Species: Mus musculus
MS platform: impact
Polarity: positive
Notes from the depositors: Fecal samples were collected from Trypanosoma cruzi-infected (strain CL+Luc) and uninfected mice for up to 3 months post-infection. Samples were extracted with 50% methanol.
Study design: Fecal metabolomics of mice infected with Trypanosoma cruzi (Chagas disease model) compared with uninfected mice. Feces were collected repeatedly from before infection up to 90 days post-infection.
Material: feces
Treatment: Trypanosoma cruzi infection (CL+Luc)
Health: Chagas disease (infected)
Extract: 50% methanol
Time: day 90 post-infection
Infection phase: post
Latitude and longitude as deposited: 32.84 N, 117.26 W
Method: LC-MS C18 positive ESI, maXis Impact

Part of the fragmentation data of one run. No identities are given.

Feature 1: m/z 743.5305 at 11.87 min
Major (33-100%) | 740.5116,740.8467,740.1760,725.5015,725.8387
Moderate (8-33%) | 741.1835,726.1705,447.2981,737.5056,741.5146,438.2926,496.3342,409.2725,679.4596,467.3129
Minor (0-8%) | 525.3544,175.1382,117.0957,389.2551,563.3806,505.3378,726.5045

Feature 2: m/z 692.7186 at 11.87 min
Major (33-100%) | 692.7198
Moderate (8-33%) | 689.4612
Minor (0-8%) | 690.4603,438.2912,226.9592,689.2137,504.3356,117.0953,679.4526,526.3516,87.0505,490.3134,447.2823,489.3196,497.3247,115.0810,577.3797,541.3575,689.7103,393.2174,454.2885,584.3881

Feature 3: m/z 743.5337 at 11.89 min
Major (33-100%) | 740.5129,740.1784,740.8477,725.5024,725.8375
Moderate (8-33%) | 741.1837,438.2941,726.1710,467.3123,409.2736,496.3362,737.5072,447.2992,679.4655,621.4221,525.3554,117.0966,563.3812,175.1387,505.3396,389.2551,380.2505

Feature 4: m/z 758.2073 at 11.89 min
Major (33-100%) | 489.3271,117.0970,431.2839,438.2938,402.2629,460.3033,518.3483,467.3132,737.5031,547.3672,496.3339,576.3873,491.3224,563.3786,447.2953,389.2547,175.1373,409.2729,679.4611,554.3773,547.8743,505.3369

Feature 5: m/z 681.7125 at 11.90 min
Major (33-100%) | 681.7109
Moderate (8-33%) | 678.4557
Minor (0-8%) | 678.7086,678.2045,497.3253,461.2953,133.0918,425.2661,226.9583,504.3287,424.2701,388.2491,562.3719,468.2989,417.2688,511.3386,117.0955,519.3329,667.1989,678.9571,396.2577,679.4612

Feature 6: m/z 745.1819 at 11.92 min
Major (33-100%) | 745.1820
Moderate (8-33%) | 725.4994,725.8343
Minor (0-8%) | 409.2712,467.3127,496.3326,726.1696,438.2905,447.2948,737.5042,525.3522,679.4633,380.2513,389.2551,438.7923,621.4187,505.3345,563.3783,554.3741,117.0962,467.8112,525.8580

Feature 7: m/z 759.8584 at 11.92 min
Major (33-100%) | 759.8572
Minor (0-8%) | 431.2815,489.3231,518.3442,496.3316,467.3123,460.3053,402.2637,438.2904,737.5036,380.2509,409.2703,433.2795,547.3641,117.0952,723.4906,679.4618,447.2945,563.3751,525.3526,460.8043,373.2414

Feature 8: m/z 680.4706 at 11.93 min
Major (33-100%) | 677.4093,678.2061,678.4479,678.4191,677.9564
Moderate (8-33%) | 410.2586,678.7061,482.3116,504.3286,175.1378,677.7131,475.3137,676.9747,367.2312,417.2661,439.2802,177.1163,623.4057,562.3622,548.3539,555.3705,599.3939

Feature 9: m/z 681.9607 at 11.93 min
Major (33-100%) | 681.9600
Minor (0-8%) | 511.3318,482.3188,577.3756,432.2767,555.3715,678.4271,519.3296,117.0964,489.3255,417.2677,678.7072,497.3223,504.3308,679.4565,468.3018,562.3740,621.4084,186.1308,449.2769,424.2744,453.3041

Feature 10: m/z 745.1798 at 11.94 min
Major (33-100%) | 745.1808
Moderate (8-33%) | 438.2895
Minor (0-8%) | 467.3101,725.8339,409.2688,725.4968,496.3313,737.5023,447.2938,525.3522,679.4592,380.2481,389.2530,621.4183,563.3780,467.8115,554.3719,505.3352,726.1683,496.8350,409.7708,117.0961

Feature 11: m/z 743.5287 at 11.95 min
Major (33-100%) | 740.5040,409.2701,467.3120,496.3312,438.2895,505.3361,737.5016,447.2941,525.3536,679.4600,740.8448,725.8331,117.0961,563.3760,467.8136,389.2520,554.3729,380.2484,621.4209,725.4976,740.1714,525.8530

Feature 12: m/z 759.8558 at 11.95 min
Major (33-100%) | 759.8556
Minor (0-8%) | 467.3108,438.2893,489.3236,518.3434,431.2817,460.3030,496.3329,737.5009,505.3369,409.2719,402.2599,447.2914,547.3644,117.0954,491.3199,621.4183,438.7929,175.1365,489.8247,525.3519,723.4880

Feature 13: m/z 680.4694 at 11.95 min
Major (33-100%) | 677.4097,678.4119,678.4606,677.9526
Moderate (8-33%) | 678.9584,490.3137,527.3341,157.1281,540.3534,489.3303,678.1960,511.3355,579.3712,660.2004,659.9500,177.1139,409.2687,548.3467,417.2665,453.2950,599.3909,505.3333

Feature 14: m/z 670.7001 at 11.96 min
Major (33-100%) | 670.6998
Moderate (8-33%) | 667.1965,667.4423
Minor (0-8%) | 667.6992,226.9552,468.3017,482.3205,439.2846,453.2928,667.7971,490.3231,668.4512,410.2570,504.3243,519.3424,548.3550,598.4019,388.2456,497.3271,467.3124,606.3896,649.4342

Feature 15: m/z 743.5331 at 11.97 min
Major (33-100%) | 496.3346,467.3139,447.2972,409.2713,438.2928,737.5048,525.3557,679.4647,505.3384,563.3786,621.4232,389.2553,740.5092,380.2501,117.0963,554.3754,467.8150,175.1381,409.7744,496.8372,438.7954,525.8566

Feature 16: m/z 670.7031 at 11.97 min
Major (33-100%) | 670.7052
Moderate (8-33%) | 667.2028
Minor (0-8%) | 667.4460,446.2912,540.3618,504.3295,519.3315,475.3134,133.0923,511.3329,468.3021,526.3456,117.0957,548.3553,667.7063,497.3244,555.3612,562.3798,391.2301,453.2972,533.3546,175.1386

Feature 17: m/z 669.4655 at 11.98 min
Major (33-100%) | 666.2119,667.2022,667.4527,666.9533,666.4604,666.7144,226.9566,665.9619,158.9684,468.3062
Moderate (8-33%) | 453.2980,649.4398,482.3174,526.3510,577.3832,533.3533,620.4143,446.2883,562.3726,667.7926,438.2929,667.7015

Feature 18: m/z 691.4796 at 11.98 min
Major (33-100%) | 670.9581,671.2045,117.0958,691.4748,689.4527,671.4602,496.3325,409.2701,554.3724
Moderate (8-33%) | 525.3574,496.8341,175.1364,380.2536,447.2961,489.3253,226.9537,563.3785,511.3394,87.0520,525.8546,233.1809,526.3486

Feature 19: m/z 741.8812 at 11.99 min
Major (33-100%) | 467.3128,438.2930,496.3344,409.2729,737.5063,447.2963,679.4633,525.3555,505.3383,380.2511,621.4232,389.2544,563.3806,554.3787,467.8136,117.0965,583.3970,186.1297,496.8365,438.7956,175.1382,740.2501

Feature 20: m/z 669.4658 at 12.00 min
Major (33-100%) | 666.4552,667.4536,667.2032,666.9523,226.9583,666.7104,666.2151,665.9612,158.9682,533.3527,504.3318,667.7828,453.2955,438.2978,117.0959
Moderate (8-33%) | 667.7026,446.2832,475.3114,563.3760,133.0941,496.3315,667.1229

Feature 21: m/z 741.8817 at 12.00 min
Major (33-100%) | 467.3139,438.2937,409.2723,496.3329,525.3560,447.2954,737.5057,679.4649,621.4214,505.3390,389.2555,380.2510,554.3772,467.8171,117.0966,563.3802,438.7936,496.8357,583.3986,175.1383,186.1293,525.8569

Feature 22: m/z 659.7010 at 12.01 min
Major (33-100%) | 659.6987
Moderate (8-33%) | 656.4456,656.6931,656.1909
Minor (0-8%) | 446.2856,511.3365,504.3296,482.3217,395.2585,117.0960,562.3722,555.3699,540.8643,409.2743,453.2982,627.4219,533.3564,651.4390,226.9525,439.2816,505.3396,417.2652

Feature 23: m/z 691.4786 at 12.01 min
Major (33-100%) | 670.9576,467.3123,691.4702,226.9553,671.2148,671.4536,438.2953,554.3757,689.4545
Moderate (8-33%) | 117.0964,409.2658,525.3530,496.3347,431.2911,447.3032,380.2500,670.6955,547.3706,389.2526,175.1363,505.3336,525.8595

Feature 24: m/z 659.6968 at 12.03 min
Major (33-100%) | 659.6959
Moderate (8-33%) | 656.1921
Minor (0-8%) | 656.6999,656.4413,395.2553,133.0914,497.3260,417.2654,117.0968,584.3887,482.3204,226.9547,511.3399,555.3649,391.2360,525.3491,388.2484,569.3902,475.3169,554.3770,115.0816,540.3620

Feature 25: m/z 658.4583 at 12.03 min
Major (33-100%) | 656.1941,656.4426,655.9372
Moderate (8-33%) | 409.2704,656.6935,482.3162,158.9685,216.9277,431.2766,591.3890,621.4187,467.3042,496.3321,656.9449,226.9563,525.3543,389.2541,468.3010,511.3407,453.8019,388.2527,453.2948

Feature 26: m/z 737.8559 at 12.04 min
Major (33-100%) | 447.2944,117.0964,505.3369,467.3115,438.2924,679.4653,409.2709,496.3332,621.4193,389.2546,525.3546,563.3776,175.1378,380.2495,554.3753,233.1774,583.3981,351.2287,115.0807,186.1275,467.8157,371.2444

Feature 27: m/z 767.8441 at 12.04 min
Major (33-100%) | 745.1829,744.8480,745.5182,745.8513
Moderate (8-33%) | 746.1863,764.1908,764.5256,764.8601
Minor (0-8%) | 746.5217,226.9564,765.1954

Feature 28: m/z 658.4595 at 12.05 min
Major (33-100%) | 656.1870,656.4412,655.9442,656.6971,424.2773,504.3333,467.3069,475.3136,518.3499,226.9582,438.2936,497.3271
Moderate (8-33%) | 359.2282,591.3942,417.2675,525.3487,555.8644,512.3294,555.3679,468.3070,605.4092,489.3294

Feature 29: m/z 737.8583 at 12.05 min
Major (33-100%) | 447.2964,467.3137,496.3347,117.0968,438.2917,505.3381,563.3811,389.2540,621.4218,679.4622,175.1383,409.2716,554.3753,525.3575,380.2522,186.1283,496.8367,351.2293
Moderate (8-33%) | 233.1792,371.2418,157.1277,115.0804

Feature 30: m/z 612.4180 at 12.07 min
Major (33-100%) | 612.4148
Minor (0-8%) | 525.3622,389.2595,226.9590,609.4160,388.2530,438.2873,158.9693,555.3718,579.3833,417.7767,417.2744,87.0509,108.0928,533.3427

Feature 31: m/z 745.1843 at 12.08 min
Major (33-100%) | 745.1844
Moderate (8-33%) | 438.2928
Minor (0-8%) | 467.3134,496.3338,409.2713,737.5048,525.3550,447.2968,679.4637,380.2501,505.3391,621.4206,554.3758,563.3782,467.8148,117.0966,389.2550,496.8350,438.7936,583.3977,409.7738,525.8566

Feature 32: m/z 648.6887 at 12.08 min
Major (33-100%) | 648.6902
Moderate (8-33%) | 645.1901,645.4414,645.6911
Minor (0-8%) | 645.9462,646.4329,417.2676,634.4216,402.2648,453.2968,117.0987,511.3403,388.2538,424.2782,468.3065,419.2662,453.8004,226.9571,496.3330,482.3163,518.3453,431.2848

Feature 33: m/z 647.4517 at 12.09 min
Major (33-100%) | 645.1895,645.4376,644.9335
Moderate (8-33%) | 645.6837,645.9328,417.2661,504.3322,482.3190,226.9552,569.3814,409.2712,453.2991,525.3427,563.3740,497.3349,518.3517,621.4211,496.3293,432.2746,447.2977,562.3756,482.8190

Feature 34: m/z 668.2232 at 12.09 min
Major (33-100%) | 666.2067,226.9575,666.4563,665.9664,117.0961,496.3340,563.3715,666.7089,648.9455,158.9692,409.2750,621.4118,525.3549,505.3206,438.2953,534.3463,380.2525,489.3222,476.2982,467.3116,648.6912,87.0497

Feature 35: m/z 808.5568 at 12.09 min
Major (33-100%) | 808.5588
Minor (0-8%) | 759.5334,744.8484,467.3103,745.1859,446.2941,438.2888,417.2673,533.3549,591.3942,759.8572,99.0858,504.3285,447.2975,554.3812,87.0513,496.3384,679.4646,475.3123,117.0972,388.2482,533.8495

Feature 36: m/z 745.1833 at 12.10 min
Major (33-100%) | 745.1840
Moderate (8-33%) | 438.2929
Minor (0-8%) | 467.3126,496.3335,409.2703,737.5051,525.3552,447.2971,679.4635,621.4203,380.2494,389.2544,554.3759,505.3376,563.3795,496.8363,467.8136,438.7929,525.8561,117.0962,583.3948,409.7721

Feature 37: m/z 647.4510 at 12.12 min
Major (33-100%) | 645.4371,645.1853,644.9373,645.6841,175.1376
Moderate (8-33%) | 446.2844,621.4249,389.2516,540.3600,438.2907,519.8344,463.2897,496.3350,504.3303,554.8853,438.7994,461.3005,409.7709,511.3422,584.3938,645.9320,133.0926

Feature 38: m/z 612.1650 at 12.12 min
Major (33-100%) | 612.1644
Minor (0-8%) | 87.0494,533.3493,467.3091,563.3837,216.9278,417.2696,409.2695,504.3221,475.3081,489.3294,347.2076,380.2504,226.9558,504.8348,562.3657,101.1043

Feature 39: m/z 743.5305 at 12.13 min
Major (33-100%) | 438.2916,467.3138,496.3327,737.5057,447.2960,525.3539,679.4625,409.2716,505.3385,621.4211,389.2529,554.3742,117.0965,563.3790,496.8349,175.1380,380.2509,467.8152,525.8542,438.7942,738.5087,583.3950

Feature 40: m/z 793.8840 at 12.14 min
Major (33-100%) | 793.8819
Moderate (8-33%) | 745.1832,744.8472,745.5183
Minor (0-8%) | 453.3009,482.3144,438.2912,496.3335,409.2723,540.3599,511.3363,117.0956,467.3131,424.2764,745.8490,737.5042,175.1381,233.1789,380.2535,767.5199,621.4242,482.8221

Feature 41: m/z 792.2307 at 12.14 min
Major (33-100%) | 745.1840,744.8471,745.5150,511.3376,482.3142,117.0969,467.3126,409.2736,737.5043,453.2990,175.1372,496.3333
Moderate (8-33%) | 395.2551,745.8536,438.2908,525.3552,540.3582,424.2707,157.1269,419.2641,115.0801,233.1797

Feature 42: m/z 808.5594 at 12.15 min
Major (33-100%) | 808.5565
Minor (0-8%) | 533.3536,117.0962,496.3324,467.3137,157.1277,446.2920,99.0857,737.5033,417.2695,405.2499,175.1363,562.3724,591.3947,475.3114,438.2915,504.3328,447.2966,380.2481,389.2567,760.1930,745.1823

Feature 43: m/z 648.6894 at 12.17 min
Major (33-100%) | 648.6890
Minor (0-8%) | 533.3554,461.3026,511.3382,525.3527,583.3962,475.3094,424.2728,117.0964,547.3616,646.4330,377.2148,438.2873,504.3265,576.3919,548.3582,554.3793,460.3058,621.4203,467.3129,175.1370,496.8345

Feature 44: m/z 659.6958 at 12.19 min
Major (33-100%) | 659.6957
Minor (0-8%) | 496.3325,467.3135,525.3495,409.2681,438.2919,512.3297,117.0970,175.1388,583.3921,482.3147,554.3754,454.2838,653.4106,453.2978,519.3342,628.4088,570.3677,380.2507,577.3799,467.8110,569.3831

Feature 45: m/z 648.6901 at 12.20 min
Major (33-100%) | 648.6884
Minor (0-8%) | 409.2675,525.3504,518.3466,496.3319,482.3141,424.2774,447.2952,377.2179,612.4120,540.3618,646.4271,496.8320,505.3351,373.2407,117.0967,548.3632,583.3942,490.3169,461.2876,380.2486,431.2780

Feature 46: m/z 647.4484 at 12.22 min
Major (33-100%) | 554.3770,496.3287,409.2734,519.3367,511.3373,525.3502,403.2575,467.3121,380.2550,563.3793,497.3333,612.4163,489.3209,467.8087,645.6915,490.3116,518.3564,432.2802,577.3791,175.1367,115.0817,410.2658

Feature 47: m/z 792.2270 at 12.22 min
Major (33-100%) | 175.1367,117.0964,482.3176,744.8472,511.3357,745.1793,505.3383,467.3122,438.2891,453.2931,447.2950,745.5109,424.2750,767.5167,409.2700,389.2523,563.3797,99.0861,525.3517,482.8186,157.1280,540.3583

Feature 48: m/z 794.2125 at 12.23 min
Major (33-100%) | 794.2136
Moderate (8-33%) | 745.1830,453.2980
Minor (0-8%) | 744.8433,745.5161,511.3344,409.2682,482.3172,496.3323,117.0965,99.0860,540.3588,737.5013,233.1800,424.2746,419.2661,438.2880,482.8163,380.2493,447.2937,395.2515,679.4597

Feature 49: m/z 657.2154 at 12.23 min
Major (33-100%) | 496.3326,554.3754,467.3121,402.2634,380.2498,525.3574,438.2872,454.2840,541.3512,425.2655,409.2687,117.0971,363.2030,175.1392,570.3709,447.2892,313.1985,489.3272,99.0865,467.8125,389.2551,541.8457

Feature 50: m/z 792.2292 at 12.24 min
Major (33-100%) | 117.0967,511.3374,157.1263,745.1801,482.3171,409.2687,737.5059,99.0863,438.2903,175.1372,467.3119,424.2734,496.3299,453.2955,525.3557,563.3825,233.1775,745.5156,540.3592,535.3480,554.3750,598.3989

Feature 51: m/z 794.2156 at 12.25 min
Major (33-100%) | 794.2150
Minor (0-8%) | 424.2731,117.0960,482.3164,438.2935,453.2957,745.1797,496.3323,511.3380,540.3588,467.3129,505.3366,745.5186,525.3501,395.2543,563.3749,409.2724,598.4008,569.3772,511.8388,453.7954,482.8151

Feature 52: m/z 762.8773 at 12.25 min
Major (33-100%) | 759.8561,760.1926,759.5204,745.1805,744.8463,760.5242
Moderate (8-33%) | 745.5173,467.3115,409.2707,679.4598,496.3335,760.8657,438.2932,525.3540,737.5056,447.2936,505.3333,554.3696,745.8480,389.2524,117.0951,380.2486

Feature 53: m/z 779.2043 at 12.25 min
Major (33-100%) | 779.2043
Minor (0-8%) | 467.3117,117.0965,460.3022,525.3546,175.1373,518.3459,489.3209,431.2809,496.3304,402.2626,438.2927,737.5046,409.2679,87.0496,518.8478,505.3369,447.2969,233.1777,491.3229,489.8230,389.2487

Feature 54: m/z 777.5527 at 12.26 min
Major (33-100%) | 117.0966,489.3218,409.2701,438.2884,505.3391,175.1377,431.2795,774.5175,402.2583,518.3483,460.3036,525.3515,467.3081,186.1284,496.3319,607.4059,576.3864,723.4883,774.2026,621.4239,737.5017,547.3700
